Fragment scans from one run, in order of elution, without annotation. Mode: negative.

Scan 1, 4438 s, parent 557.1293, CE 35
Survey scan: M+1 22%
• 513.1674	999
• 538.5098	45

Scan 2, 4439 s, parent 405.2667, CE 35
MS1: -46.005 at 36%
• 359.2446	999
• 361.2522	56
• 387.3600	131

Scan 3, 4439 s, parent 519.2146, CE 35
• 343.4020	393
• 475.1416	198
• 477.1958	136
• 483.4943	56
• 485.1674	70
• 503.4992	999

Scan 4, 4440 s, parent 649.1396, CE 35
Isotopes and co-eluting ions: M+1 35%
• 565.1252	68
• 602.3109	64
• 605.2072	999
• 613.5718	53
• 630.6150	54

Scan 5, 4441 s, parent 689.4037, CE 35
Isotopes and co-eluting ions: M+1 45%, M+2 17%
• 237.2880	196
• 325.0424	501
• 370.0193	197
• 471.3307	501
• 539.3553	140
• 556.7099	129
• 573.3444	351
• 573.9670	335
• 581.0587	458
• 598.9935	131
• 615.2844	132
• 624.5634	233
• 625.7125	259
• 641.1620	242
• 643.1549	999
• 644.7203	343
• 645.3743	328
• 671.1817	984

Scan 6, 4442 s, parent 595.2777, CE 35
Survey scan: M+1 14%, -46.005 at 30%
• 202.1743	113
• 207.1759	154
• 225.0673	882
• 299.1635	999
• 299.9354	208
• 301.2853	198
• 394.4539	117
• 449.0178	125
• 505.0443	90
• 525.6270	67
• 531.0739	853
• 549.6511	189
• 550.9781	421
• 559.4961	97
• 563.0089	183
• 567.3030	83
• 576.9534	110
• 577.6186	253

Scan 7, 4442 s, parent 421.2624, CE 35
• 279.2524	76
• 321.3105	141
• 325.3925	503
• 339.2847	305
• 341.3216	301
• 357.3463	999
• 375.3321	577
• 377.1753	324
• 385.2550	178
• 386.4143	51
• 393.2750	66
• 403.3449	363
• 405.3996	69

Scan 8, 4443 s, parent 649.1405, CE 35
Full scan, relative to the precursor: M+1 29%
• 487.1947	46
• 602.5657	133
• 605.2456	999
• 631.4954	90

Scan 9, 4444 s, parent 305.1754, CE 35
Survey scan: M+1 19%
• 125.0620	111
• 135.0622	125
• 209.1780	77
• 221.1537	46
• 249.1861	846
• 263.1379	62
• 269.2237	135
• 286.2146	99
• 287.2166	999

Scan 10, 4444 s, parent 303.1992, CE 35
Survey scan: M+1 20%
• 285.2235	999

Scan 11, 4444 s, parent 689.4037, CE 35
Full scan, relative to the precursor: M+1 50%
• 270.3342	191
• 293.0717	265
• 327.3217	231
• 329.2184	422
• 330.1767	351
• 345.3380	202
• 487.1591	386
• 511.4129	269
• 554.5991	379
• 564.1706	462
• 573.2974	203
• 579.5931	248
• 587.5089	608
• 597.3532	242
• 605.5565	296
• 645.3517	999
• 667.2125	340
• 671.0754	645

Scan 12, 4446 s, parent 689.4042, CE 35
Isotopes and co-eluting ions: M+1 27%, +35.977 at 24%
• 197.1932	173
• 297.3084	195
• 355.1197	365
• 415.2411	474
• 557.2363	176
• 563.1422	201
• 577.5641	332
• 579.3255	353
• 581.3087	343
• 587.6054	177
• 605.0616	424
• 615.2202	220
• 625.5602	215
• 642.9249	952
• 645.1753	999
• 650.9965	211
• 653.4872	660
• 671.3271	731

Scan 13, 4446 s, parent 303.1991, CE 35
• 285.1959	999

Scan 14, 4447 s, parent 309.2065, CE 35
• 183.1411	72
• 209.1365	75
• 221.0982	133
• 239.0983	69
• 273.1763	66
• 291.3164	999

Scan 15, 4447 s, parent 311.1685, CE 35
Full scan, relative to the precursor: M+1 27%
• 171.2081	67
• 181.1681	49
• 183.0708	999
• 184.0291	71
• 197.0904	64
• 207.2100	82
• 223.2535	127
• 225.1241	75
• 235.2371	48
• 249.2422	57
• 265.1276	48
• 267.2502	203
• 275.2004	130
• 291.2669	53
• 293.1782	686

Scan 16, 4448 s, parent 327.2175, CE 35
• 171.0948	113
• 183.1883	91
• 185.0556	129
• 197.0141	141
• 199.1916	52
• 201.1658	261
• 213.1735	203
• 265.1284	69
• 281.1811	52
• 283.2676	159
• 291.2507	519
• 309.2564	999
• 311.0550	49

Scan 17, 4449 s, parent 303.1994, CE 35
• 285.2413	999

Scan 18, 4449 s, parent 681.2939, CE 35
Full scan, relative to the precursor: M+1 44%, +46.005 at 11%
• 291.0429	74
• 418.1176	149
• 431.2501	61
• 490.9448	59
• 505.6609	66
• 509.1375	462
• 513.4088	79
• 529.4884	104
• 551.1531	768
• 593.3157	770
• 619.1082	71
• 621.1360	82
• 629.2192	74
• 634.2618	78
• 635.2930	231
• 637.1298	999
• 657.9660	85
• 663.7366	61

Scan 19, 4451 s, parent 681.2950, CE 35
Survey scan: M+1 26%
• 250.2723	58
• 351.0976	78
• 356.9878	58
• 425.1232	65
• 467.2612	84
• 499.1368	55
• 509.0256	167
• 519.3281	62
• 551.0751	999
• 593.1013	704
• 599.2797	62
• 629.6548	43
• 634.9835	141
• 637.2095	345
• 650.7737	40
• 663.1453	47
• 663.8487	43

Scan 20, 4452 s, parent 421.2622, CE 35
• 231.0596	41
• 269.2469	43
• 323.3538	99
• 325.3333	309
• 331.1672	56
• 337.3136	52
• 339.3641	379
• 357.2548	999
• 374.9106	563
• 377.1394	102
• 385.0818	187
• 391.1218	47
• 403.3834	214

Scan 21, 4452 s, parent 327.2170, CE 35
• 171.1032	62
• 183.1300	135
• 185.1371	73
• 197.1120	53
• 201.0658	149
• 213.1914	126
• 227.1249	70
• 281.2093	52
• 291.3027	305
• 309.2569	999

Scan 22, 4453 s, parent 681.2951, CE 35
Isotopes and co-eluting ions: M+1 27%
• 257.1424	63
• 361.0037	90
• 373.2227	41
• 385.4623	48
• 394.4037	46
• 425.3706	152
• 449.0709	47
• 509.2604	326
• 534.3329	54
• 549.7766	42
• 551.1730	999
• 593.1472	738
• 630.8997	78
• 635.1389	516
• 636.0107	43
• 637.2539	194
• 645.4528	73

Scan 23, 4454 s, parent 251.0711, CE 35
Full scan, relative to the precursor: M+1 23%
• 104.8674	143
• 150.9275	236
• 160.9156	63
• 190.0130	64
• 193.9397	243
• 205.0631	356
• 206.0609	279
• 207.2153	181
• 208.0484	730
• 209.0972	694
• 210.0763	96
• 216.1503	77
• 222.2012	314
• 223.0473	994
• 224.1959	999
• 233.2831	172
• 234.1466	479
• 236.0966	311

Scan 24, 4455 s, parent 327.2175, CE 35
• 171.0109	65
• 183.1765	92
• 197.1006	51
• 198.9782	48
• 201.0803	97
• 209.1941	51
• 213.1393	155
• 227.2112	42
• 228.9781	40
• 265.2792	87
• 309.3250	999

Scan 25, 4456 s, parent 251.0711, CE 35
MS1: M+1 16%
• 97.0220	82
• 150.0143	119
• 151.0035	42
• 153.9450	56
• 162.1149	104
• 206.9483	70
• 208.1801	591
• 209.1874	103
• 210.2034	232
• 222.0775	165
• 224.0887	999
• 225.1152	95
• 234.0634	158
• 236.2208	53

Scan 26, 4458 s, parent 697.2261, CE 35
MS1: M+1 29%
• 229.2402	56
• 296.1405	54
• 323.2213	103
• 339.8448	130
• 341.0511	199
• 395.2415	129
• 417.0289	59
• 457.1552	150
• 484.7109	63
• 485.5727	72
• 501.2858	999
• 519.4129	150
• 521.2419	608
• 631.3370	88
• 647.4169	63
• 653.2503	151
• 665.3422	104
• 679.3909	78

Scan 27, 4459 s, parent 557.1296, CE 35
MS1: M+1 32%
• 349.1277	45
• 513.1440	999

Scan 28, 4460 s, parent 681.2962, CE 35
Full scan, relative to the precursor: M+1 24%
• 325.1320	71
• 431.1098	149
• 492.0618	45
• 509.4892	285
• 510.2534	109
• 520.4526	67
• 532.1608	41
• 551.7137	999
• 552.5716	104
• 576.0146	112
• 593.4901	414
• 594.2714	737
• 595.9233	54
• 636.1216	355
• 638.2899	173
• 646.1982	85
• 656.1932	89
• 663.5563	96

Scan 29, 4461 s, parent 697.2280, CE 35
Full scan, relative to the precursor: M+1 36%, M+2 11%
• 240.9695	75
• 297.1869	46
• 341.2723	95
• 395.1978	166
• 457.4281	61
• 487.4420	54
• 501.2362	999
• 502.9514	48
• 521.3326	820
• 551.2426	61
• 612.7920	66
• 621.4322	46
• 651.2794	77
• 653.1586	66
• 654.9905	62
• 678.7411	42

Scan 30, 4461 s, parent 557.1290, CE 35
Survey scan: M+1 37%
• 513.2473	999
• 538.4063	55
• 539.2463	84

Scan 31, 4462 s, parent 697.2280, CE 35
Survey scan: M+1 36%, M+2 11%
• 297.3644	105
• 396.1698	129
• 409.2896	75
• 418.1037	83
• 457.3164	80
• 501.1875	999
• 502.3279	453
• 504.4468	132
• 519.1847	126
• 521.2728	621
• 522.2421	144
• 537.3526	66
• 650.9962	92
• 653.1574	149
• 654.2443	128
• 675.5542	66
• 679.8212	79
• 680.6755	132

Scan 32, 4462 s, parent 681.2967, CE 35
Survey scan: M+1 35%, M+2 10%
• 269.0054	57
• 399.4174	54
• 449.7480	136
• 510.2217	475
• 537.9591	69
• 551.7253	999
• 593.5667	168
• 594.2726	507
• 597.3293	61
• 602.4951	123
• 604.1694	62
• 635.6004	117
• 636.3073	226
• 638.2916	268
• 645.4665	71
• 650.1413	142
• 653.0751	54
• 664.3010	150

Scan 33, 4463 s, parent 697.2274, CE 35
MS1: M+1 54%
• 256.1213	53
• 297.1561	79
• 311.1385	48
• 323.2854	85
• 341.2896	99
• 351.2610	70
• 395.1501	208
• 409.1292	44
• 457.3334	143
• 501.2100	999
• 503.2301	45
• 519.2431	105
• 521.2234	524
• 533.3534	67
• 551.3510	140
• 653.2259	107
• 679.3323	134

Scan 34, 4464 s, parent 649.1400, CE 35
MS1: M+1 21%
• 605.2621	999
• 630.2986	47
• 631.3483	54

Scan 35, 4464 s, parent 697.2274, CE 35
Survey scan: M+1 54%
• 311.1297	88
• 323.2082	87
• 340.2219	49
• 341.1913	89
• 395.2510	206
• 457.3683	98
• 489.2912	64
• 490.3638	61
• 501.2482	999
• 502.2065	322
• 503.4355	48
• 519.3268	145
• 521.3192	523
• 522.3585	309
• 651.2903	66
• 652.9229	67
• 654.4128	50
• 679.4007	46

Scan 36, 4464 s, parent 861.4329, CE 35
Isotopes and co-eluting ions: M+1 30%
• 273.9963	98
• 531.1368	102
• 585.3311	205
• 641.3972	127
• 649.4437	123
• 655.6332	168
• 675.5847	82
• 702.9203	215
• 711.5904	208
• 731.4915	232
• 782.3185	999
• 787.3928	402
• 797.1620	304
• 800.2889	240
• 817.7678	82
• 822.7161	537
• 843.5630	861
• 847.7678	154

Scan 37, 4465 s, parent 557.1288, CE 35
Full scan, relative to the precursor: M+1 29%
• 513.1990	999
• 539.2094	50

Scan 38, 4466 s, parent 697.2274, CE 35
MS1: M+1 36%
• 256.1203	59
• 297.1979	60
• 340.2938	60
• 341.1495	99
• 342.0694	54
• 395.3982	153
• 457.4509	150
• 489.3348	53
• 501.2855	999
• 502.2791	436
• 521.2083	499
• 522.3582	264
• 551.1216	55
• 552.2318	62
• 653.4850	52
• 654.4512	75
• 679.2224	64
• 680.1577	143

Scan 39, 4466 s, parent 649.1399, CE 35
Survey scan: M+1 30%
• 603.0024	45
• 605.2751	999
• 611.2034	57

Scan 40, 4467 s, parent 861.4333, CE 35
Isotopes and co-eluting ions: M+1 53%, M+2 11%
• 295.2211	233
• 306.1630	224
• 379.0875	200
• 439.3558	247
• 526.6174	168
• 550.4085	144
• 567.4681	718
• 585.8593	334
• 627.5569	262
• 637.0051	433
• 689.3339	363
• 717.6131	228
• 725.4079	249
• 768.9839	535
• 815.2659	936
• 817.5842	779
• 831.4659	433
• 843.1754	999

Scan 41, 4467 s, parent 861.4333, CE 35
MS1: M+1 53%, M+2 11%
• 581.5583	433
• 586.1714	591
• 679.6827	243
• 685.3997	338
• 687.2988	587
• 711.1376	383
• 754.6192	269
• 792.2982	225
• 799.7177	223
• 811.5185	268
• 816.6611	482
• 818.4946	407
• 824.0753	748
• 828.6453	536
• 832.5201	285
• 835.4058	999
• 844.1962	315
• 844.8166	294

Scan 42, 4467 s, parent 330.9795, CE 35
• 234.9598	52
• 259.2525	45
• 285.1241	165
• 286.7143	59
• 313.3016	999
• 315.2866	53

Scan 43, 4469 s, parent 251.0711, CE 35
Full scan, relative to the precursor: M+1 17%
• 101.0467	12
• 179.1595	11
• 181.0042	17
• 191.0540	14
• 195.2124	12
• 206.0115	27
• 207.1557	71
• 208.0336	77
• 209.1491	53
• 219.0126	9
• 222.0853	48
• 223.1033	205
• 224.0242	17
• 233.2156	30
• 234.1595	18
• 251.0692	999

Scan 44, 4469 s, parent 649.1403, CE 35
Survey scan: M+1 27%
• 432.9376	45
• 605.3058	999
• 631.0328	60

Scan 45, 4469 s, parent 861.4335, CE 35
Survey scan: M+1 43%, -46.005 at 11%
• 273.8016	286
• 347.1195	492
• 399.4182	390
• 415.2686	485
• 541.5639	205
• 563.1912	530
• 654.5983	275
• 685.2574	353
• 689.1015	999
• 729.4439	604
• 731.1346	155
• 775.3292	249
• 777.1332	407
• 781.8815	313
• 788.1078	266
• 807.1412	317
• 815.4031	552
• 843.4531	780

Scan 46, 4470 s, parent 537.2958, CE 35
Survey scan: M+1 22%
• 475.3193	46
• 477.4707	999
• 518.8265	51

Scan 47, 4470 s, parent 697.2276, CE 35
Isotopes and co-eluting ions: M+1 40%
• 352.3848	144
• 395.0303	171
• 396.3770	291
• 489.2205	145
• 490.3442	247
• 501.2755	390
• 502.2889	999
• 503.2665	746
• 520.3262	153
• 521.4047	289
• 522.2565	556
• 523.2133	298
• 552.0845	133
• 652.4185	137
• 653.6152	105
• 654.3789	128
• 675.9919	100
• 681.3343	107

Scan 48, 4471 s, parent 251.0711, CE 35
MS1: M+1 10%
• 89.0815	101
• 123.9164	91
• 137.0922	189
• 144.9346	157
• 167.0245	128
• 179.1383	121
• 191.1778	365
• 194.1071	100
• 202.9221	152
• 205.1231	317
• 206.0001	117
• 207.0914	999
• 208.1046	874
• 209.1268	336
• 219.1700	116
• 222.1469	125
• 223.1875	990
• 224.0457	121

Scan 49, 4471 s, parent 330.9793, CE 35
• 180.9188	40
• 285.0800	102
• 313.2287	999
• 315.3188	42

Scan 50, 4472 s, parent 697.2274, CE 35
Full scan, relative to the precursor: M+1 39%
• 298.3082	109
• 324.1909	74
• 341.2954	218
• 342.3037	136
• 396.3182	98
• 397.3970	101
• 423.1821	133
• 458.2439	139
• 501.5067	223
• 502.3356	999
• 503.2482	419
• 520.3245	141
• 522.1699	270
• 523.2614	314
• 552.3550	79
• 553.5056	124
• 654.5406	92
• 681.3362	198

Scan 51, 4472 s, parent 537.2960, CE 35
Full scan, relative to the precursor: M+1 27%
• 477.3830	999

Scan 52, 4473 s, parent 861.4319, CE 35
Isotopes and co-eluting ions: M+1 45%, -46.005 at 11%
• 339.3212	311
• 435.1509	330
• 524.2403	291
• 609.2256	802
• 617.9520	216
• 632.6219	253
• 643.9199	301
• 707.6037	194
• 720.1135	390
• 734.7921	571
• 754.1888	208
• 763.6998	616
• 774.0699	248
• 777.9229	999
• 796.5793	665
• 815.9239	254
• 826.3288	874
• 831.2524	315

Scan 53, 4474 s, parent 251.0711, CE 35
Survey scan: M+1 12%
• 101.1013	95
• 144.9390	55
• 148.9292	113
• 160.8634	125
• 167.0239	52
• 174.1354	64
• 205.1208	165
• 207.0684	426
• 208.1438	279
• 221.1096	89
• 221.9095	290
• 223.1835	999
• 233.1817	135

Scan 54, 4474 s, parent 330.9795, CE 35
• 181.0414	53
• 285.0281	174
• 287.2152	55
• 313.2461	999
• 314.3864	54

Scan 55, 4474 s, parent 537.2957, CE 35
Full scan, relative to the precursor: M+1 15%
• 477.3913	999
• 491.1434	41
• 519.4551	57

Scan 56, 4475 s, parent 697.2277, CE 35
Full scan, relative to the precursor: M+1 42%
• 298.3730	158
• 324.2662	185
• 340.2042	125
• 341.0432	211
• 395.2836	165
• 396.2657	167
• 458.2905	175
• 501.0573	184
• 502.2647	999
• 503.2485	375
• 504.4357	170
• 521.3715	281
• 522.4273	689
• 523.3018	289
• 652.8354	243
• 655.4551	127
• 668.0538	456
• 681.4455	270

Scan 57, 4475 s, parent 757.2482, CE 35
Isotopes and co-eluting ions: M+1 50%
• 311.2910	84
• 341.1828	423
• 355.2509	165
• 357.3900	127
• 387.3099	242
• 395.2568	107
• 401.0417	152
• 415.1233	153
• 462.2475	145
• 531.2427	969
• 545.1723	167
• 549.3462	190
• 581.2582	999
• 611.3837	90
• 649.6768	90
• 713.3907	355
• 735.0505	270
• 739.5091	640

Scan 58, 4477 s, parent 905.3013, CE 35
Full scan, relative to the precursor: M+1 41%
• 353.2136	45
• 875.3458	590
• 887.2106	999

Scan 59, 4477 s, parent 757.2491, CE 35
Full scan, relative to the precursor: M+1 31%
• 339.3318	116
• 341.1678	80
• 371.0496	194
• 383.1850	144
• 395.2127	189
• 401.3947	172
• 409.2289	235
• 447.1359	105
• 531.3495	574
• 547.3875	96
• 549.0550	308
• 567.2329	102
• 581.2269	999
• 611.5504	77
• 617.4647	167
• 660.3149	84
• 673.3511	79
• 739.3483	296

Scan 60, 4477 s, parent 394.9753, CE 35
• 331.0495	999

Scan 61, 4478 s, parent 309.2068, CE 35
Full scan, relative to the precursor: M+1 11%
• 171.1470	264
• 183.1142	58
• 195.0914	178
• 197.2184	66
• 201.2555	85
• 209.2115	110
• 219.2246	91
• 251.2161	73
• 263.1188	45
• 265.1218	60
• 273.2564	114
• 281.1704	102
• 291.2365	999

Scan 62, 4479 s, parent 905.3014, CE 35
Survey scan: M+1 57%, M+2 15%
• 353.2928	57
• 875.3192	496
• 887.2825	999

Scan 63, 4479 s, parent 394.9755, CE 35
• 331.1016	999

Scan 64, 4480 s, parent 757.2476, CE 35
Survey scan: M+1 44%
• 340.1285	74
• 365.2609	61
• 383.2286	243
• 395.3890	134
• 401.2816	257
• 441.0857	65
• 519.0619	92
• 531.2626	778
• 545.2147	67
• 563.2490	81
• 567.5163	221
• 581.3936	999
• 673.1503	84
• 677.8892	64
• 695.2520	99
• 712.7756	105
• 729.6834	60
• 739.4004	440

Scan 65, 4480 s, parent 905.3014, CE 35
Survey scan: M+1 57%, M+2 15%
• 353.1724	84
• 875.4526	215
• 876.4311	463
• 887.4310	208
• 888.3169	999

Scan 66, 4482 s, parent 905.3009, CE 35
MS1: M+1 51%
• 353.2408	78
• 875.3254	450
• 887.2312	999

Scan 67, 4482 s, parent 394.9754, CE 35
• 331.0345	999

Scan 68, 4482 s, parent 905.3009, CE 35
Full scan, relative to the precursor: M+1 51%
• 698.3111	44
• 875.4233	238
• 876.2509	522
• 887.3657	261
• 888.3157	999

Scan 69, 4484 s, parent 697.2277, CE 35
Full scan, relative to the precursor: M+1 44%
• 323.3224	82
• 340.9593	97
• 395.1017	362
• 417.3333	89
• 471.3564	433
• 485.3472	118
• 501.3633	999
• 503.1697	83
• 519.3443	103
• 521.3581	966
• 537.5096	97
• 543.0044	79
• 551.0722	272
• 613.4428	114
• 651.3399	325
• 653.1674	196
• 679.0049	278
• 679.6327	165

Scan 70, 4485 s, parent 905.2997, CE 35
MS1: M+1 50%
• 353.1924	69
• 875.2606	368
• 876.3239	491
• 887.2407	940
• 888.2577	999

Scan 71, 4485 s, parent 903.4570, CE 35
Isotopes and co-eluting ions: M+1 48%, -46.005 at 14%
• 297.1794	386
• 339.3033	251
• 457.1463	150
• 473.0415	362
• 544.9600	139
• 601.4046	389
• 611.6950	161
• 691.0955	296
• 711.5920	448
• 745.7368	218
• 781.5494	255
• 813.1726	227
• 814.7432	256
• 825.2411	152
• 840.4731	182
• 859.3417	999
• 880.9003	248
• 885.1684	932

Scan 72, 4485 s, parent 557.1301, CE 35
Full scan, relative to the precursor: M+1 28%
• 471.2601	54
• 513.2190	999
• 539.2488	71

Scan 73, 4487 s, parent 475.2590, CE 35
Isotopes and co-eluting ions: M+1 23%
• 277.2874	999

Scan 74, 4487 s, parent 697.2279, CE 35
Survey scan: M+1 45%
• 304.2888	153
• 311.0207	120
• 323.1035	153
• 341.3261	168
• 353.3006	146
• 367.1552	102
• 395.3041	402
• 419.2305	117
• 471.2816	251
• 474.6800	121
• 485.4122	171
• 501.3087	940
• 503.2048	192
• 521.2127	999
• 651.2198	282
• 653.3747	230
• 660.2560	104
• 678.6916	167

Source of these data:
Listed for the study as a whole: Petroselinum crispum, blank sample
Instrument: LTQ-FT (Thermo Fisher Scientific)
Run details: cultivar: Paramount; treatment: cultivation shelf grown, 15N labeled; organism: Petroselinum crispum; tissue: shoot
Data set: LC-MS analysis of parsley
